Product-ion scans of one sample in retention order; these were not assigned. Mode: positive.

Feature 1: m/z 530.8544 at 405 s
89.062 (164); 95.084 (65);
133.085 (162); 211.114 (44);
231.218 (49); 255.170 (51);
255.233 (999); 256.236 (168);
337.726 (44); 522.845 (82);
527.324 (41); 528.316 (39);
529.302 (371); 530.853 (164)

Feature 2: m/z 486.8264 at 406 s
89.058 (109); 123.121 (33);
133.085 (95); 177.110 (74);
211.204 (37); 221.141 (29);
233.225 (43); 254.152 (32);
255.231 (999); 256.236 (278);
373.218 (24); 413.289 (30);
485.278 (121); 485.308 (103)

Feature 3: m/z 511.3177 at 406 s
89.058 (136); 95.086 (39);
117.091 (36); 133.085 (160);
177.114 (45); 211.204 (60);
227.200 (999); 228.203 (112);
255.232 (763); 256.235 (167);
331.262 (37); 508.830 (50);
509.338 (57); 511.320 (857)

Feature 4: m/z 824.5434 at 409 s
255.232 (32); 256.234 (31);
257.237 (20); 595.327 (23);
820.591 (24); 824.543 (999)

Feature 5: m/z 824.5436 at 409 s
255.231 (34); 256.234 (29);
595.332 (24); 820.589 (28);
821.598 (14); 824.544 (999)

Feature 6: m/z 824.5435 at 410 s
255.232 (38); 256.232 (31);
595.328 (28); 820.589 (30);
821.592 (16); 824.544 (999)

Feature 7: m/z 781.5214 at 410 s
551.304 (11); 779.514 (999);
781.521 (100)

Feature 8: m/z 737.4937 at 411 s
507.278 (12); 735.488 (999);
737.494 (107)

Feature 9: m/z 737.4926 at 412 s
507.276 (11); 735.488 (999);
737.494 (103)

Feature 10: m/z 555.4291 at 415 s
89.060 (23); 133.086 (33);
255.232 (999); 256.235 (167);
257.239 (20); 331.173 (11);
537.401 (158); 538.403 (58);
539.409 (11); 555.429 (72)

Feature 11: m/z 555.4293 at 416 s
89.059 (25); 133.086 (37);
177.112 (19); 255.232 (999);
256.235 (176); 257.238 (17);
537.399 (165); 538.402 (46);
539.403 (13); 555.429 (72)

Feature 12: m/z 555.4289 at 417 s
89.060 (32); 133.086 (29);
177.111 (16); 255.232 (999);
256.235 (180); 257.238 (21);
331.173 (10); 537.399 (169);
538.403 (63); 539.403 (10);
555.429 (63)

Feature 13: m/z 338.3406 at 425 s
99.119 (299); 107.079 (280);
111.082 (187); 111.114 (233);
121.105 (271); 166.162 (205);
203.184 (177); 211.134 (196);
234.227 (243); 287.290 (224);
338.344 (999)

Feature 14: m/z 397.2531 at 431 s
107.084 (59); 109.096 (48);
111.114 (49); 129.068 (48);
147.112 (43); 165.169 (49);
253.148 (65); 277.256 (45);
315.226 (46); 375.244 (43);
377.009 (48); 381.312 (62);
395.220 (45); 397.256 (999)

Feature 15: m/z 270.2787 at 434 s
121.062 (65); 141.132 (77);
149.132 (90); 150.069 (56);
196.113 (36); 214.189 (86);
228.233 (41); 268.306 (54);
270.276 (999)

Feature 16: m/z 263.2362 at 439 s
79.056 (86); 80.059 (113);
95.087 (107); 96.085 (83);
109.099 (202); 119.087 (83);
137.091 (77); 161.131 (77);
180.081 (83); 189.165 (83);
217.188 (89); 245.185 (80);
245.229 (294); 263.238 (999)

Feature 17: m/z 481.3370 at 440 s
87.042 (25); 89.060 (177);
90.062 (30); 124.081 (21);
133.085 (168); 155.098 (62);
177.112 (120); 221.136 (74);
283.220 (24); 283.262 (999);
284.267 (157); 285.272 (48);
353.219 (25); 479.334 (188)

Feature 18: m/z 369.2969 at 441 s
104.070 (31); 109.099 (32);
111.043 (42); 160.122 (24);
177.167 (31); 195.212 (27);
199.095 (26); 215.176 (38);
255.170 (28); 289.253 (37);
308.271 (34); 309.236 (24);
352.323 (33); 369.299 (999)

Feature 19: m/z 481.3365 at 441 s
87.043 (23); 89.059 (207);
90.062 (23); 131.071 (24);
133.085 (229); 155.095 (39);
177.111 (125); 188.105 (20);
221.138 (82); 239.238 (37);
283.263 (999); 284.267 (190);
353.217 (20); 479.335 (139)

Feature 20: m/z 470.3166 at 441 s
89.060 (128); 95.085 (45);
133.085 (59); 151.145 (36);
166.090 (43); 177.111 (31);
188.104 (35); 239.236 (63);
283.263 (999); 284.267 (179);
285.263 (30); 333.188 (27);
467.334 (26); 470.313 (102)

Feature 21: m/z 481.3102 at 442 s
87.044 (33); 89.059 (190);
131.070 (22); 133.085 (217);
155.098 (31); 175.094 (22);
177.111 (122); 221.137 (38);
239.234 (42); 283.263 (872);
284.266 (152); 285.269 (44);
479.329 (50); 481.307 (999)

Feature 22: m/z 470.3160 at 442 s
83.082 (39); 89.059 (97);
95.087 (39); 133.086 (75);
137.131 (30); 166.094 (36);
239.235 (40); 283.217 (34);
283.263 (999); 284.265 (225);
333.190 (38); 351.702 (68);
468.800 (29); 470.318 (165)

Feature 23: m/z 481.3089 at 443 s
89.059 (218); 133.086 (242);
155.098 (21); 171.137 (30);
177.111 (131); 199.126 (22);
221.135 (48); 239.239 (29);
265.169 (23); 283.263 (961);
284.267 (195); 285.267 (29);
479.332 (46); 481.306 (999)

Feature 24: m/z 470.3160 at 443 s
89.057 (63); 97.102 (26);
99.120 (25); 133.086 (83);
144.077 (25); 165.165 (34);
166.088 (63); 221.140 (27);
239.240 (103); 283.262 (999);
284.266 (244); 285.259 (27);
377.213 (42); 470.321 (104)

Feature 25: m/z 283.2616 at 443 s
81.070 (48); 95.079 (50);
97.099 (93); 123.123 (58);
126.102 (45); 127.070 (45);
135.118 (68); 151.855 (52);
155.087 (42); 242.280 (42);
246.230 (70); 259.894 (45);
263.225 (53); 283.260 (999)

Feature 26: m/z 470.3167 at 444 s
89.057 (76); 133.086 (72);
166.090 (69); 177.112 (33);
188.103 (54); 210.119 (53);
239.237 (59); 283.263 (999);
284.268 (269); 298.169 (34);
322.310 (65); 351.201 (63);
377.213 (38); 470.320 (82)

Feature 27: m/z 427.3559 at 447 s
165.092 (999); 166.091 (205);
177.091 (222); 177.169 (300);
201.164 (308); 203.178 (518);
204.185 (193); 229.192 (366);
239.236 (210); 247.241 (337);
283.266 (846); 322.310 (304);
409.343 (633); 410.345 (493)

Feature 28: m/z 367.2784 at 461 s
157.109 (70); 167.018 (65);
175.151 (93); 199.045 (74);
308.259 (70); 308.903 (65);
320.270 (74); 339.235 (79);
354.279 (67); 361.262 (70);
365.181 (167); 365.284 (70);
365.356 (98); 367.281 (999)

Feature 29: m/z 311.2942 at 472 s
75.024 (49); 81.070 (62);
89.040 (47); 97.100 (125);
111.119 (60); 119.086 (72);
123.117 (68); 163.153 (62);
183.138 (62); 186.961 (62);
199.186 (49); 223.058 (62);
309.266 (70); 311.297 (999)

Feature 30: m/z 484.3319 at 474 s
81.032 (38); 85.099 (49);
89.060 (47); 97.099 (35);
133.087 (51); 155.094 (39);
165.111 (37); 166.087 (69);
227.203 (40); 228.202 (35);
267.265 (78); 311.296 (999);
312.299 (138); 314.308 (36)

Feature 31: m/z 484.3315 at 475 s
83.084 (36); 85.101 (34);
89.059 (137); 133.086 (75);
144.077 (33); 166.088 (44);
177.112 (34); 188.105 (35);
227.204 (41); 267.266 (50);
268.265 (30); 311.295 (999);
312.293 (150); 351.204 (53)

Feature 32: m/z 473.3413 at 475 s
89.059 (301); 131.070 (28);
133.085 (262); 155.097 (38);
171.140 (133); 177.111 (160);
199.121 (38); 199.169 (65);
227.200 (102); 265.162 (40);
311.295 (999); 312.298 (222);
313.302 (35); 471.332 (39)

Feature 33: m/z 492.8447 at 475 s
89.060 (192); 102.067 (46);
124.083 (24); 131.068 (26);
133.086 (323); 155.102 (31);
171.143 (35); 175.098 (32);
177.113 (136); 221.139 (67);
297.279 (72); 311.142 (23);
311.295 (999); 312.298 (216)

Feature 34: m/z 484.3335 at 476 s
89.059 (45); 95.084 (46);
99.116 (40); 109.103 (59);
133.085 (64); 144.075 (58);
221.133 (43); 267.271 (44);
311.294 (999); 312.297 (253);
313.302 (43); 464.404 (31);
481.263 (35); 481.349 (42)

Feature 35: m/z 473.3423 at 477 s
87.047 (37); 89.060 (381);
117.092 (33); 131.069 (33);
133.085 (289); 155.102 (27);
177.112 (204); 199.171 (27);
221.136 (70); 227.198 (30);
311.294 (999); 312.298 (266);
313.304 (28); 471.356 (30)

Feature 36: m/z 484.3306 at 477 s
89.058 (50); 95.086 (38);
115.107 (57); 117.091 (52);
123.114 (43); 133.085 (51);
166.089 (56); 214.157 (48);
267.268 (82); 311.244 (64);
311.294 (999); 312.297 (305);
313.307 (47); 377.214 (63)

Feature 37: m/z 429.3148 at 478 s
89.059 (277); 102.064 (71);
111.079 (63); 131.069 (59);
133.087 (250); 171.141 (98);
177.112 (177); 210.186 (61);
221.139 (88); 227.203 (94);
267.271 (82); 311.294 (999);
312.300 (210); 427.302 (62)

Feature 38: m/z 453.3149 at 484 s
133.082 (38); 167.076 (37);
197.926 (30); 249.147 (36);
255.247 (33); 267.165 (34);
311.289 (112); 313.277 (34);
316.312 (30); 376.115 (29);
432.356 (40); 450.411 (32);
451.371 (40); 453.319 (999)

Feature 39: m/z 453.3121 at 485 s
87.042 (57); 103.043 (53);
137.128 (69); 167.081 (62);
267.174 (78); 273.988 (69);
301.181 (57); 309.265 (62);
311.292 (167); 405.342 (64);
417.389 (76); 451.219 (48);
453.317 (999)

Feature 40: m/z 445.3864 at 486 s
165.065 (79); 165.160 (93);
263.277 (72); 265.248 (110);
283.268 (134); 309.286 (96);
310.291 (134); 311.294 (999);
315.169 (79); 320.241 (79);
366.178 (65); 367.187 (76);
368.303 (86); 428.362 (182)

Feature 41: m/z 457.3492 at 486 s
109.062 (50); 199.136 (83);
270.238 (59); 311.296 (999);
311.339 (45); 312.294 (148);
324.723 (43); 335.889 (66);
338.313 (42); 428.295 (54);
439.359 (42); 454.321 (73);
455.335 (102); 457.355 (700)

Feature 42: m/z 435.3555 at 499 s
83.084 (62); 98.920 (49);
98.984 (999); 117.001 (58);
170.077 (51); 179.002 (64);
180.980 (53); 213.008 (74);
229.005 (86); 281.096 (51);
282.099 (48); 312.297 (51);
433.284 (53); 433.299 (74)

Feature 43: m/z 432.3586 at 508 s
85.062 (114); 98.984 (999);
165.086 (104); 177.089 (172);
191.105 (289); 192.081 (114);
194.998 (188); 197.015 (128);
199.172 (182); 213.008 (121);
311.292 (118); 325.309 (242);
378.181 (108); 430.372 (326)

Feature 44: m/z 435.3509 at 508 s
80.972 (45); 98.984 (999);
116.996 (116); 157.121 (36);
179.000 (48); 216.168 (46);
229.007 (60); 237.176 (47);
267.169 (95); 282.114 (41);
321.085 (48); 387.393 (36);
433.298 (121); 433.355 (68)

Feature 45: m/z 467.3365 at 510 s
97.104 (39); 101.059 (47);
113.139 (56); 114.054 (43);
127.076 (39); 140.081 (77);
149.058 (42); 173.136 (42);
178.850 (37); 189.089 (43);
227.197 (89); 261.252 (59);
465.290 (40); 467.331 (999)

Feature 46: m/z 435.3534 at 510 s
98.983 (999); 103.069 (34);
116.994 (119); 164.986 (31);
165.089 (31); 169.122 (31);
171.147 (28); 191.106 (37);
201.121 (28); 210.988 (31);
228.132 (28); 230.972 (30);
301.051 (36); 433.300 (82)

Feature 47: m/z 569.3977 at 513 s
81.030 (49); 93.073 (27);
115.111 (99); 117.089 (87);
173.155 (124); 214.151 (39);
227.203 (34); 231.198 (30);
233.174 (27); 243.171 (67);
275.112 (35); 567.398 (30);
567.433 (37); 569.404 (999)

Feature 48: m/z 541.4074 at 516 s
87.043 (27); 125.138 (21);
137.128 (17); 142.023 (17);
283.281 (32); 284.264 (22);
311.294 (27); 312.295 (33);
313.297 (22); 315.309 (23);
539.308 (18); 539.369 (56);
539.534 (25); 541.409 (999)

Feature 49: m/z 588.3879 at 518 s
115.111 (124); 117.090 (163);
133.087 (72); 175.131 (183);
199.170 (90); 227.199 (999);
228.210 (153); 283.259 (77);
311.294 (193); 345.356 (137);
585.432 (119); 585.909 (129);
586.431 (136); 588.386 (546)

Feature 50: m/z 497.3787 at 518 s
93.065 (30); 98.984 (80);
111.113 (54); 116.992 (37);
149.061 (32); 171.135 (37);
207.213 (36); 267.173 (40);
277.294 (31); 313.296 (31);
376.119 (36); 479.372 (42);
494.557 (60); 497.382 (999)

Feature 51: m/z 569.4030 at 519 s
117.089 (35); 133.084 (52);
183.174 (38); 199.135 (49);
221.145 (35); 227.199 (436);
228.207 (51); 255.238 (33);
265.163 (37); 309.273 (46);
566.370 (208); 566.878 (198);
567.380 (120); 569.407 (999)

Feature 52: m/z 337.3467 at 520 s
88.075 (73); 95.084 (90);
97.103 (102); 99.110 (41);
109.102 (58); 135.107 (53);
137.130 (46); 213.185 (50);
247.243 (47); 250.109 (42);
282.268 (79); 319.316 (52);
335.309 (46); 337.348 (999)

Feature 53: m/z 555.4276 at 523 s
95.086 (18); 133.089 (18);
171.135 (24); 227.200 (58);
282.281 (16); 341.337 (18);
493.388 (16); 544.447 (16);
552.404 (47); 553.292 (18);
553.406 (24); 553.442 (22);
553.902 (19); 555.424 (999)

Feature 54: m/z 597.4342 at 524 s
311.295 (6); 597.434 (999)

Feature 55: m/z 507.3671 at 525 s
87.043 (128); 89.058 (80);
141.092 (97); 155.137 (65);
165.069 (65); 223.171 (77);
227.196 (256); 263.228 (82);
311.299 (264); 312.296 (133);
339.322 (416); 472.379 (70);
490.334 (68); 507.368 (999)

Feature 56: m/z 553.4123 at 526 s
117.088 (20); 174.970 (15);
182.121 (19); 201.181 (14);
227.200 (76); 311.294 (64);
312.297 (43); 510.697 (15);
550.634 (16); 551.395 (49);
551.445 (20); 551.546 (16);
551.632 (16); 553.407 (999)

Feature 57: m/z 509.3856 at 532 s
123.119 (170); 143.031 (170);
177.113 (239); 223.203 (182);
227.198 (999); 255.240 (170);
267.169 (189); 272.270 (201);
307.051 (138); 311.295 (270);
341.137 (157); 421.347 (170);
506.333 (226); 507.574 (170)

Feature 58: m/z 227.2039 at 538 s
226.174 (49); 227.202 (999)

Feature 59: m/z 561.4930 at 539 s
117.090 (68); 124.087 (140);
133.099 (64); 281.294 (323);
282.279 (588); 299.313 (144);
309.316 (69); 310.311 (999);
311.311 (110); 327.336 (221);
441.367 (60); 559.401 (121);
559.465 (328); 561.487 (409)

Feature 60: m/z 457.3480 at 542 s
89.061 (94); 121.061 (100);
139.022 (74); 147.068 (114);
155.069 (53); 177.165 (90);
184.069 (114); 202.169 (110);
233.032 (53); 259.155 (90);
328.205 (80); 418.245 (53);
437.358 (63); 457.343 (999)

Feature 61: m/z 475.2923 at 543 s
98.984 (999); 116.994 (43);
267.171 (164); 268.165 (22);
307.106 (87); 363.192 (23);
366.178 (22); 419.238 (31);
420.249 (46); 435.214 (23);
435.363 (100); 436.360 (81);
473.273 (32); 473.318 (53)

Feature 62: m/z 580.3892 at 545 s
89.061 (140); 115.077 (121);
117.092 (140); 227.199 (724);
228.204 (180); 244.165 (119);
255.232 (384); 282.278 (115);
283.262 (192); 341.319 (121);
561.487 (245); 562.503 (119);
577.444 (117); 580.388 (999)

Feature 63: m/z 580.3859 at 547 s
109.100 (580); 175.131 (641);
177.109 (530); 199.167 (937);
227.203 (765); 228.206 (999);
247.158 (506); 255.234 (826);
279.231 (740); 311.302 (493);
445.281 (555); 531.524 (555);
561.475 (851); 578.409 (962)

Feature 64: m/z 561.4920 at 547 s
124.084 (143); 255.231 (101);
281.300 (122); 282.279 (896);
299.305 (102); 309.321 (64);
310.311 (999); 311.308 (72);
327.344 (98); 515.325 (63);
558.878 (66); 559.379 (175);
559.466 (47); 561.486 (290)

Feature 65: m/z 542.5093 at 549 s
87.045 (346); 101.059 (124);
252.274 (106); 264.265 (154);
270.279 (284); 271.284 (133);
282.277 (106); 311.319 (106);
506.498 (201); 524.428 (109);
524.507 (517); 525.503 (133);
540.533 (426); 542.508 (999)

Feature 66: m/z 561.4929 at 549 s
185.114 (61); 281.292 (180);
282.279 (999); 283.278 (250);
299.313 (201); 309.330 (173);
310.311 (808); 311.326 (87);
327.337 (210); 543.482 (49);
558.374 (152); 558.878 (88);
559.383 (195); 561.489 (341)

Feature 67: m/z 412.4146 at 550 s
77.003 (84); 95.084 (66);
115.079 (69); 119.085 (84);
135.081 (81); 135.114 (81);
163.041 (75); 217.034 (66);
218.194 (75); 236.237 (66);
280.185 (72); 339.269 (90);
410.481 (123); 412.418 (999)

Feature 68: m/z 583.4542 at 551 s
95.082 (48); 115.075 (59);
133.084 (61); 175.135 (91);
177.132 (52); 233.180 (56);
248.164 (50); 562.498 (105);
564.531 (75); 580.392 (52);
580.514 (94); 580.896 (102);
581.422 (188); 583.453 (999)

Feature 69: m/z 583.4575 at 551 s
85.099 (48); 131.068 (41);
161.101 (39); 175.130 (85);
311.294 (43); 321.749 (45);
349.357 (39); 401.408 (45);
580.391 (72); 580.538 (74);
580.908 (54); 581.347 (64);
581.436 (999); 583.453 (839)

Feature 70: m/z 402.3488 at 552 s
103.039 (43); 136.052 (183);
137.060 (347); 138.067 (67);
151.067 (62); 163.074 (40);
173.098 (44); 177.089 (220);
178.093 (72); 192.112 (77);
227.201 (44); 262.190 (40);
400.373 (65); 402.352 (999)

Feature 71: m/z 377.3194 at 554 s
83.084 (163); 125.134 (199);
142.081 (227); 157.106 (288);
181.069 (122); 183.114 (176);
211.143 (115); 227.204 (125);
237.160 (173); 251.179 (141);
252.186 (131); 253.197 (192);
283.247 (173); 377.324 (999)

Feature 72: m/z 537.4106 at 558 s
133.088 (33); 228.214 (30);
255.230 (60); 281.294 (82);
282.277 (168); 283.285 (24);
284.286 (30); 298.235 (39);
299.306 (65); 303.230 (24);
310.311 (24); 311.296 (36);
419.394 (31); 537.413 (999)

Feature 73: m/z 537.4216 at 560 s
81.069 (164); 87.041 (246);
121.099 (138); 145.084 (169);
226.098 (169); 255.228 (395);
257.242 (154); 281.297 (241);
282.277 (999); 283.288 (645);
299.311 (302); 330.273 (149);
515.519 (149); 534.382 (266)

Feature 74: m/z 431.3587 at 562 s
98.984 (999); 149.092 (78);
163.110 (116); 165.090 (365);
166.093 (65); 167.070 (204);
177.087 (94); 189.087 (47);
191.108 (111); 205.121 (44);
267.171 (56); 318.247 (55);
429.373 (583); 431.354 (366)

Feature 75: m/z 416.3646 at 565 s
122.072 (21); 149.093 (31);
150.066 (81); 151.076 (721);
152.081 (81); 164.084 (24);
165.092 (19); 177.094 (110);
191.107 (168); 192.109 (41);
205.122 (63); 219.136 (19);
414.300 (27); 416.365 (999)

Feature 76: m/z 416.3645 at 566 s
122.074 (21); 123.081 (43);
135.080 (23); 150.068 (106);
151.075 (714); 152.080 (95);
164.083 (25); 177.089 (72);
178.096 (14); 189.128 (15);
191.106 (160); 192.107 (24);
205.122 (46); 416.365 (999)

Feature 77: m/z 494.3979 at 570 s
98.984 (999); 137.131 (58);
145.052 (60); 166.099 (58);
187.194 (62); 193.197 (50);
228.240 (60); 267.169 (205);
394.301 (66); 435.356 (341);
436.359 (88); 477.826 (48);
491.317 (74); 492.281 (46)

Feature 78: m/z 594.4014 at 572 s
177.111 (66); 227.180 (58);
283.266 (126); 309.277 (80);
310.305 (131); 318.965 (61);
339.300 (82); 416.369 (54);
485.317 (64); 578.113 (64);
591.355 (85); 591.926 (165);
592.386 (69); 594.403 (999)

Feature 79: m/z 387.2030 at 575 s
83.088 (64); 149.129 (58);
247.240 (61); 296.194 (61);
339.322 (44); 341.197 (186);
343.198 (89); 385.259 (297);
385.350 (89); 387.200 (999)

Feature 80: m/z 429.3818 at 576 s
151.072 (218); 163.114 (433);
165.091 (838); 167.069 (150);
177.086 (242); 192.112 (153);
205.125 (314); 219.138 (157);
233.160 (191); 257.199 (126);
415.253 (147); 427.304 (999);
427.388 (273); 427.461 (123)

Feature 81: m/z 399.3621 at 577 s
97.099 (119); 121.103 (101);
123.081 (137); 133.106 (107);
147.120 (107); 161.131 (101);
191.150 (92); 199.073 (174);
200.069 (82); 289.238 (82);
299.165 (177); 311.127 (122);
386.305 (92); 399.358 (999)

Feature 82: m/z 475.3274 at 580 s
80.971 (42); 89.059 (32);
98.984 (999); 99.024 (52);
133.079 (41); 151.073 (50);
240.248 (42); 267.173 (252);
425.414 (35); 435.357 (107);
472.328 (82); 472.374 (55);
473.324 (144); 473.370 (107)

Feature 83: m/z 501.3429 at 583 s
121.102 (201); 137.106 (129);
145.047 (129); 150.126 (139);
159.118 (113); 167.083 (118);
191.119 (124); 247.234 (118);
339.283 (252); 386.102 (185);
457.283 (221); 458.664 (118);
499.365 (232); 501.342 (999)

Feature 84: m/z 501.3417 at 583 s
81.064 (217); 103.033 (268);
109.028 (181); 127.036 (195);
135.103 (181); 163.134 (203);
291.172 (224); 343.174 (181);
446.243 (239); 457.350 (203);
487.482 (232); 498.383 (217);
499.362 (340); 501.348 (999)

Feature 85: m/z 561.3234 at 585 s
123.114 (90); 124.086 (403);
189.082 (84); 207.101 (102);
227.193 (87); 255.238 (174);
267.173 (84); 283.272 (183);
310.308 (217); 319.320 (102);
512.078 (140); 515.321 (109);
559.390 (999); 561.325 (921)

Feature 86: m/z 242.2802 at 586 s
85.099 (105); 115.074 (41);
227.063 (33); 242.284 (999)

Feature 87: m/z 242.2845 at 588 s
85.099 (47); 242.285 (999)

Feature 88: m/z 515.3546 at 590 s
85.098 (107); 147.049 (64);
238.064 (78); 275.218 (78);
283.264 (104); 310.055 (70);
421.278 (84); 449.270 (46);
469.307 (133); 512.510 (75);
512.984 (46); 513.394 (70);
515.356 (999)

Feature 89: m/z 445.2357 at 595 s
139.068 (73); 175.113 (49);
189.090 (53); 203.179 (79);
204.143 (59); 239.137 (51);
242.161 (71); 291.197 (47);
301.254 (49); 399.224 (63);
399.260 (47); 427.353 (47);
443.337 (382); 445.237 (999)

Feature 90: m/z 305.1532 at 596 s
113.057 (558); 303.117 (697);
303.319 (999)

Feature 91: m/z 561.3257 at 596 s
124.089 (77); 171.139 (35);
252.265 (42); 282.276 (44);
310.301 (91); 445.403 (43);
457.285 (42); 496.387 (40);
515.324 (183); 541.476 (40);
546.525 (158); 559.389 (765);
559.507 (48); 561.324 (999)

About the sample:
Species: Homo sapiens
Instrument: maXis
Preparation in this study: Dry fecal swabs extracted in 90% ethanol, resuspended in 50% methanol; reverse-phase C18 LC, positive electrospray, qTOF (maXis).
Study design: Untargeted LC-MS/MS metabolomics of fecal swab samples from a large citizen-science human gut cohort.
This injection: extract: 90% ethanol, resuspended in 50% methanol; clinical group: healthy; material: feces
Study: AmericanGut3K dataset
Tags: Fecal
